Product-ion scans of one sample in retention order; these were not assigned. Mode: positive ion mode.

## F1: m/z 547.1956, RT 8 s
strong (>30%): 337.1051
medium (5-30%): 338.1080 233.0786

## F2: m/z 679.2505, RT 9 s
strong (>30%): 365.1364 337.1049
medium (5-30%): 366.1391 338.1062
weak (<5%): 367.1410

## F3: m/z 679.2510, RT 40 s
strong (>30%): 365.1363 337.1045
medium (5-30%): 366.1389 338.1097

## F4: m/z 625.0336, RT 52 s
strong (>30%): 622.0290
medium (5-30%): 623.0316 540.0055

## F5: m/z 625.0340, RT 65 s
strong (>30%): 622.0291
medium (5-30%): 623.0318 540.0058
weak (<5%): 477.9897

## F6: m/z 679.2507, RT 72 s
strong (>30%): 365.1360 337.1049
medium (5-30%): 366.1396 338.1078

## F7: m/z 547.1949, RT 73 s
strong (>30%): 337.1055
medium (5-30%): 338.1070 233.0782

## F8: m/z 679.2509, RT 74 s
strong (>30%): 365.1361 337.1052
medium (5-30%): 366.1392 338.1087

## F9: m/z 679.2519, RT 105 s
strong (>30%): 365.1364 337.1054
medium (5-30%): 366.1418 338.1075

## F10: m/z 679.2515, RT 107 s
strong (>30%): 365.1359 337.1052
medium (5-30%): 366.1390 338.1071

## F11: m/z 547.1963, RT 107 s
strong (>30%): 337.1049
medium (5-30%): 338.1074 233.0783

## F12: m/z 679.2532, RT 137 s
strong (>30%): 365.1363 337.1048
medium (5-30%): 366.1395 338.1075

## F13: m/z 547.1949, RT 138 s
strong (>30%): 337.1050
medium (5-30%): 338.1085 233.0793

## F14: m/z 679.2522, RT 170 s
strong (>30%): 365.1365 337.1047
medium (5-30%): 366.1391 338.1082

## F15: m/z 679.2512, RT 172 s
strong (>30%): 365.1366 337.1049
medium (5-30%): 366.1407 338.1095

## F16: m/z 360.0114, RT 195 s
strong (>30%): 163.0748 105.0332
medium (5-30%): 164.0789 106.0363

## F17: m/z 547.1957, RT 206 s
strong (>30%): 337.1050
medium (5-30%): 338.1083 233.0792

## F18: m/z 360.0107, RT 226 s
strong (>30%): 163.0757 105.0336
medium (5-30%): 164.0778

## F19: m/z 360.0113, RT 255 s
strong (>30%): 163.0755 105.0339
medium (5-30%): 164.0791 106.0366
weak (<5%): 163.0436 197.0106

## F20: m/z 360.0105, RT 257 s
strong (>30%): 163.0755 105.0339
medium (5-30%): 164.0791 106.0379

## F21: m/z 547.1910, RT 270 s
strong (>30%): 337.1046
medium (5-30%): 338.1061 233.0794

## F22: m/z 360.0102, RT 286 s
strong (>30%): 163.0757 105.0338
medium (5-30%): 164.0789 215.0240 106.0364 197.0149
weak (<5%): 163.0370

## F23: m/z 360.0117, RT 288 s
strong (>30%): 163.0758 105.0341
medium (5-30%): 164.0792 215.0336 106.0359

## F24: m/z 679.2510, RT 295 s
strong (>30%): 365.1365 337.1046
medium (5-30%): 366.1399 338.1078

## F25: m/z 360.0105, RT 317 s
strong (>30%): 105.0334 163.0760
medium (5-30%): 164.0809 215.0224
weak (<5%): 285.0662

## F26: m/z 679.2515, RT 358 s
strong (>30%): 365.1361 337.1047
medium (5-30%): 366.1384 338.1078

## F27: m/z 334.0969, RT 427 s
strong (>30%): 149.0602 105.0336
medium (5-30%): 150.0623 215.0218 197.0142

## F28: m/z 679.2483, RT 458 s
strong (>30%): 365.1359 337.1042
medium (5-30%): 366.1398 338.1095 184.0755

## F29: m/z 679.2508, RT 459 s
strong (>30%): 365.1363 337.1050
medium (5-30%): 366.1389 338.1059 184.0744

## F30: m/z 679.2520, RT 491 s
strong (>30%): 365.1356 337.1050
medium (5-30%): 366.1388 338.1079

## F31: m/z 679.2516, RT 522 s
strong (>30%): 365.1362 337.1043
medium (5-30%): 366.1406 338.1093

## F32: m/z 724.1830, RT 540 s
strong (>30%): 542.4894 666.4807 447.2958 184.0736 667.4821 389.2492
medium (5-30%): 505.3363 361.2678 621.4234 337.1019 679.4641 543.4941 380.2415 467.3055

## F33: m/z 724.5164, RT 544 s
strong (>30%): 542.4930 666.4874 361.2677 337.1021 447.2922 543.4885 505.3322 679.4625 467.3177 362.2750 389.2506 496.3344 409.2672 117.0884

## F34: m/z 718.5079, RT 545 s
strong (>30%): 575.5026 576.5083 184.0716
medium (5-30%): 438.2898 447.2919 467.3085 621.4233 380.2511 577.5181 496.8411 496.3340 505.3334 337.1036 525.3529

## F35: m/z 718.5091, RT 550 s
strong (>30%): 575.5035 576.5103 184.0731
medium (5-30%): 447.2953 496.3303 438.2876 409.2694 175.1338 117.0912 380.2440 577.5104 525.3528 389.2478 679.4611

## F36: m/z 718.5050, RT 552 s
strong (>30%): 575.5007 576.5074
medium (5-30%): 467.3078 117.0922 184.0731 447.2951 389.2542 438.2898 563.3797 409.2676 337.1032 679.4650 175.1314 380.2531

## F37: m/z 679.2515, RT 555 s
strong (>30%): 365.1359 337.1047
medium (5-30%): 366.1395 338.1087

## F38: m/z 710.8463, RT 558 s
strong (>30%): 365.1363 366.1406
medium (5-30%): 175.1327 117.0901 108.0861 337.1074 233.1761 447.2916 137.1077 87.0443 563.3802 157.1232 166.1284 505.3369

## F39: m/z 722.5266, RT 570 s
strong (>30%): 361.2738 117.0898 438.2906 447.2968
medium (5-30%): 409.2711 467.3109 380.2455 364.2625 175.1336 438.7881 525.3526 496.3322 554.3715 505.3344

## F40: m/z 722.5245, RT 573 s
strong (>30%): 361.2738 438.2909 467.3108 467.8134 447.2922 679.4624 563.3741
medium (5-30%): 505.3314 389.2523 438.7851 525.3508 554.3715 362.2785 117.0911

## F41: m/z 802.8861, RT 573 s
strong (>30%): 802.8902 184.0744
medium (5-30%): 438.2859 467.3079 795.5486 447.2936 467.8192 117.0918 409.2598 175.1326 496.3233 505.3405 612.9136 351.2224

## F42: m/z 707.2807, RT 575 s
strong (>30%): 184.0739 365.1363
medium (5-30%): 117.0910 366.1383 108.0862 175.1335 115.0753
weak (<5%): 157.1227 233.1728 185.0752 357.0678 99.0793

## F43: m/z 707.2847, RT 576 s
strong (>30%): 184.0733 365.1353
medium (5-30%): 366.1374 117.0911 185.0761 175.1332 115.0755 108.0861 233.1724
weak (<5%): 157.1224 87.0447

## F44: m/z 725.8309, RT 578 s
strong (>30%): 725.8312
medium (5-30%): 361.2735 438.2914 467.3077 447.2952 679.4609 409.2687 279.2708 203.1838 496.3322 362.2783 621.4216 525.3481 505.3319

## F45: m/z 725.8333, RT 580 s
strong (>30%): 725.8347
medium (5-30%): 361.2747 679.4587 447.2953 438.2918 117.0908 438.7897 362.2770 525.3472 389.2539 467.3094
weak (<5%): 621.4216 157.1034 175.1343

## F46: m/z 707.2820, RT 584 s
strong (>30%): 365.1357 184.0736
medium (5-30%): 366.1403 175.1329 117.0918 185.0776
weak (<5%): 137.1078 337.0999

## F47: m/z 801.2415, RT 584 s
strong (>30%): 117.0914 496.3279 467.3060 447.2969 186.1246 525.3513 175.1356 554.3633 409.2671 525.8560 795.5464 380.7509 313.1957 337.1039

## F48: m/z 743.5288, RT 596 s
strong (>30%): 184.0723 117.0899 380.2449 737.5012 438.2904 621.4287 496.3270 175.1363 467.8103 505.3372 389.2486 563.3758 467.3133 496.8300

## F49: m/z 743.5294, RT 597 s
strong (>30%): 467.3112 184.0734 737.5042 621.4153 563.3741 409.2642 447.2918 186.1229 438.2907 496.8322 233.1747 117.0906 679.4536 738.5021

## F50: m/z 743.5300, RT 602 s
strong (>30%): 496.3322 467.3083 679.4590 621.4196 117.0913 175.1332 438.2877 447.2974 409.2671 737.4938 184.0731 563.3746 438.7914 157.1031

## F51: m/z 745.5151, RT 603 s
strong (>30%): 745.5176
medium (5-30%): 467.3083 438.2889 525.3521 380.2443 496.3297 679.4605 737.5065 563.3829 117.0913 505.3327 554.3755 409.2631 447.2939

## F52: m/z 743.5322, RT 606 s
strong (>30%): 679.4579 447.2932 467.3116 438.2929 409.2669 389.2517 496.3308 505.3377 175.1317 525.3554 380.2481 621.4138 554.3735 563.3734

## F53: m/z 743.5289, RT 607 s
strong (>30%): 438.2882 447.2923 467.3077 389.2529 737.5015 496.3320 679.4602 409.2653 525.3523 99.0817 505.3356 563.3794 175.1335 117.0908

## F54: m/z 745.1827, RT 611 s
strong (>30%): 745.1807
medium (5-30%): 438.2886 467.3129 409.2688 505.3344 496.3306 447.2917 525.3531 737.4996 117.0914 380.2468 389.2534 467.8103 621.4250

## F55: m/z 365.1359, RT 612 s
strong (>30%): 365.1355
medium (5-30%): 243.0995

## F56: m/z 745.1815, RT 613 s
strong (>30%): 745.1818
medium (5-30%): 438.2843 467.3093 737.4987 447.2943 525.3535 409.2668 389.2511 563.3747 505.3379 679.4600 621.4236 496.3322 117.0904

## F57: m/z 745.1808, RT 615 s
strong (>30%): 745.1801
medium (5-30%): 467.3098 409.2656 737.5016 496.3344 447.2917 621.4215 438.2860 467.8132 117.0905 438.7946 505.3359 679.4541
weak (<5%): 525.3529

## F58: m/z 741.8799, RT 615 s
strong (>30%): 438.2908 447.2942 467.3092 175.1324 409.2677 496.3314 525.3472 563.3723 505.3331 380.2490 438.7907 737.5066 117.0914 496.8377

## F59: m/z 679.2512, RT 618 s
strong (>30%): 365.1362 337.1046
medium (5-30%): 366.1402 338.1097

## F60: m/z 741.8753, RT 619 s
strong (>30%): 438.2882 447.2917 525.3529 496.3307 737.4991 467.3082 679.4595 117.0906 496.8336 467.8111 525.8526 389.2534 380.2437 409.2664

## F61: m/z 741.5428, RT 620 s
strong (>30%): 409.2673 467.3105 175.1332 438.2889 496.3293 467.8116 117.0911 737.5051 525.3547 679.4677 447.2941 380.2461 389.2484 505.3333

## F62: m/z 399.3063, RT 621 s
strong (>30%): 399.3089
medium (5-30%): 115.9637 396.4584 118.9670
weak (<5%): 133.9734 117.9604 116.9729

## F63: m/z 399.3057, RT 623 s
strong (>30%): 399.3075
medium (5-30%): 115.9657 116.9718
weak (<5%): 117.9590 247.9350 149.9872 133.9733 397.2896

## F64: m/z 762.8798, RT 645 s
strong (>30%): 505.3333 679.4664 467.3100 525.3516 175.1315 447.2950 232.1151 351.2278 737.5063 496.3278 438.2915 409.2676 563.3740 621.4168

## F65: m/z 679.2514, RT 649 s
strong (>30%): 365.1361 337.1040
medium (5-30%): 366.1395 338.1080 411.3473

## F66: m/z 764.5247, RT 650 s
strong (>30%): 764.5267
medium (5-30%): 496.3283 467.3067 438.2846 525.3495 175.1297 737.5038 612.4082 186.1236 496.8333 583.3958 505.3314 554.3758 447.2932

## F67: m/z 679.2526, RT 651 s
strong (>30%): 365.1352 337.1050
medium (5-30%): 366.1387 338.1081 367.1439

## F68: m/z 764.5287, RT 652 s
strong (>30%): 764.5303
medium (5-30%): 467.3120 438.2889 496.3299 737.5082 525.3565 525.8506 380.2472 505.3319 175.1321 409.2666 679.4629 621.4163 389.2523

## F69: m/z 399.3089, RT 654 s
strong (>30%): 399.3078
medium (5-30%): 115.9646 133.9741 116.9680
weak (<5%): 117.9594

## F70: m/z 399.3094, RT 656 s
strong (>30%): 399.3078
medium (5-30%): 115.9646 116.9718 117.9578
weak (<5%): 118.9682 133.9736 163.0742 373.9680

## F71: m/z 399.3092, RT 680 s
strong (>30%): 399.3072
medium (5-30%): 115.9633 352.6799 133.9741 149.9872 147.1183 248.0708
weak (<5%): 397.2953 117.9606 131.9722 395.9727 353.1816 177.9805 95.0871

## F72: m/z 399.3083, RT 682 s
strong (>30%): 399.3079
medium (5-30%): 133.9745 115.9630 353.1801 116.9749
weak (<5%): 271.1058 117.9595 135.9743 352.6740 397.2881 126.9662

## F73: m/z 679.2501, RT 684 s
strong (>30%): 365.1361 337.1056
medium (5-30%): 366.1383 338.1127

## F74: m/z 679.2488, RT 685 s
strong (>30%): 365.1357 337.1046
medium (5-30%): 366.1416 338.1102

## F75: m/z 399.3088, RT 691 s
strong (>30%): 399.3082
medium (5-30%): 115.9642 116.9690
weak (<5%): 133.9744 149.9842 117.9593 95.0878

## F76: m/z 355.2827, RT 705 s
strong (>30%): 355.2819
medium (5-30%): 105.0334

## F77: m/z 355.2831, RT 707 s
strong (>30%): 355.2827
medium (5-30%): 353.1878

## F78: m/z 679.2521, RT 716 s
strong (>30%): 365.1363 337.1039
medium (5-30%): 366.1382 338.1089

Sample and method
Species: Homo sapiens
Acquired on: maXis
Preparation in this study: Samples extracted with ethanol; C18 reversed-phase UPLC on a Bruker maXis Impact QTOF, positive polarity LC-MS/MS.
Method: C18 RP-UPLC maXis Impact positive mode
Clinical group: healthy late preterm infant
Material: oral cavity swab
Accession: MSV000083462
